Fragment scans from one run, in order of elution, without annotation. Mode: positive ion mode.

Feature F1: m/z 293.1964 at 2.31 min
high (>25%): 194.0805, 212.0926, 230.1044, 248.1158. mid (5-25%): 139.0359, 175.0599, 189.0763, 193.1137, 213.0960, 231.1069, 239.1057, 249.1203, 257.1177. low (<5%): 171.0646, 184.1189, 202.1240.

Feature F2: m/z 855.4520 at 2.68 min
high (>25%): 217.0789, 855.4476. mid (5-25%): 218.0822, 235.0889, 837.4384. low (<5%): 721.4360, 838.4428.

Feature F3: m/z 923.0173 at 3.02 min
high (>25%): 789.9866, 923.0106. mid (5-25%): 453.9490, 545.9551, 565.9575, 677.9768, 678.9815, 790.9993.

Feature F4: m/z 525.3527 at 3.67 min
high (>25%): 525.3489. low (<5%): 522.3297.

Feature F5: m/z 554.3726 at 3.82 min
high (>25%): 554.3720.

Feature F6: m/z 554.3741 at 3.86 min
high (>25%): 554.3737.

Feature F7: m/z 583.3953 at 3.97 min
high (>25%): 583.3925, 583.8943.

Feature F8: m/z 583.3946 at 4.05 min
high (>25%): 583.3922, 583.8929.

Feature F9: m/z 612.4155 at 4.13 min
high (>25%): 612.4130, 612.9146.

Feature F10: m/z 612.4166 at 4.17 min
high (>25%): 612.4139, 612.9160.

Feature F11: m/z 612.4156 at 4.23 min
high (>25%): 612.4144.

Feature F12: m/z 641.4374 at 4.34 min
high (>25%): 641.4353. low (<5%): 606.3843.

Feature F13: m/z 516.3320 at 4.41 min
high (>25%): 516.3310. mid (5-25%): 202.1212, 248.1263, 266.1395, 344.1861, 404.2037, 456.3065, 457.3114. low (<5%): 220.1358, 400.2400.

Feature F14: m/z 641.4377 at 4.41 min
high (>25%): 641.4354. low (<5%): 571.3230.

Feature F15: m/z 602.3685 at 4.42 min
high (>25%): 602.3651. mid (5-25%): 246.1470, 292.1543, 430.2228, 542.3463. low (<5%): 543.3472.

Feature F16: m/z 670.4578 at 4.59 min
high (>25%): 670.4557, 670.9559.

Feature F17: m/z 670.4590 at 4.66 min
high (>25%): 670.4588, 670.9562.

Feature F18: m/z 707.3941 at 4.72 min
high (>25%): 707.3917. mid (5-25%): 705.5065.

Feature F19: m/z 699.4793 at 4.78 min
high (>25%): 699.4780.

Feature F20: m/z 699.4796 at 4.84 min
high (>25%): 699.4774.

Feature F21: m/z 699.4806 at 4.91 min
high (>25%): 699.4782. low (<5%): 226.9464, 288.9290.

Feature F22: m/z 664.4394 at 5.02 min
high (>25%): 664.4389. mid (5-25%): 662.4219. low (<5%): 312.8787.

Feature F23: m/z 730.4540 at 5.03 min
high (>25%): 728.4979, 730.4525. mid (5-25%): 346.1629, 670.4315, 671.4415, 672.4434. low (<5%): 300.1599, 498.2842, 558.3112, 610.4061.

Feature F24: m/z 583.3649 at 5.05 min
high (>25%): 583.3650. low (<5%): 415.1701.

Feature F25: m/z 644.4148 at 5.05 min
high (>25%): 642.4258, 644.4151. mid (5-25%): 274.1415, 280.1529, 320.1523, 472.2680, 474.2806, 477.3166, 534.3032, 584.3956, 586.4059. low (<5%): 234.1454, 362.1594, 528.3375, 585.4012.

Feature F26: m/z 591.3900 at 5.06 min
high (>25%): 591.3868. mid (5-25%): 479.2645. low (<5%): 480.2629.

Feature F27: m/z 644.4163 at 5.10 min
high (>25%): 586.4081, 644.4146. mid (5-25%): 216.1327, 234.1470, 244.1292, 262.1435, 278.1406, 280.1567, 320.1512, 414.2608, 472.2665, 474.2797, 477.3152, 478.3188, 526.3848, 532.2897, 534.3014, 584.3890, 585.3941, 587.4066, 641.4447, 642.4299. low (<5%): 256.1312, 260.1379, 274.1452, 298.1659, 300.1280, 302.1308, 360.1429, 362.1606, 365.1892, 391.2032, 420.1707, 475.2905, 528.3315, 533.2970.

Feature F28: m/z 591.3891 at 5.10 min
high (>25%): 591.3865. mid (5-25%): 479.2614. low (<5%): 480.2619.

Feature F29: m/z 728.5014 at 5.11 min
high (>25%): 728.4997. low (<5%): 361.2052, 388.2462, 725.4719, 726.4767.

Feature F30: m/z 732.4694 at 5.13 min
high (>25%): 728.4966, 729.0023, 729.5021, 730.0028. mid (5-25%): 730.5004, 732.4671. low (<5%): 672.4414.

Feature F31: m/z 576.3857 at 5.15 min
high (>25%): 576.3871.

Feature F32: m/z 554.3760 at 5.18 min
high (>25%): 554.3755. mid (5-25%): 391.2797.

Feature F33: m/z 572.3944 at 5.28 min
high (>25%): 572.3922. mid (5-25%): 248.1258, 400.2447, 460.2672, 512.3711. low (<5%): 175.1090, 202.1197, 220.1308, 230.1161, 249.1317, 266.1401, 267.1429, 288.1211, 317.1724, 348.1431, 391.2792, 401.2479, 461.2741, 513.3716, 514.3752, 569.3102, 570.3994.

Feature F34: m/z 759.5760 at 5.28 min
high (>25%): 391.2810, 757.5192, 758.0216. mid (5-25%): 392.2854.

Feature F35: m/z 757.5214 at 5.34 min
high (>25%): 757.5194. low (<5%): 226.9516.

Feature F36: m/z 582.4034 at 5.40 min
high (>25%): 582.4020. low (<5%): 581.3756.

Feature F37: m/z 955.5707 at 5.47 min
high (>25%): 955.5675. low (<5%): 953.5427.

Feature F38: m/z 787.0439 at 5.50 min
high (>25%): 787.0408. low (<5%): 226.9475.

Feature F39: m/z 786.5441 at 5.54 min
high (>25%): 786.5411. low (<5%): 727.5374.

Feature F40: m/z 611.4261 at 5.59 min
high (>25%): 611.4255. low (<5%): 608.4133.

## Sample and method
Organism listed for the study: Actnobacteria
MS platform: Bruker micrOTOF-QII
Preparation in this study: Marine actinobacterial strains cultured and extracted; analysed by LC-MS on a Bruker micrOTOF-QII.
Strain: CNB408
Method: Bruker micrOTOF-QII LC-MS
Project: Actinobacteria - 1000Strains
MassIVE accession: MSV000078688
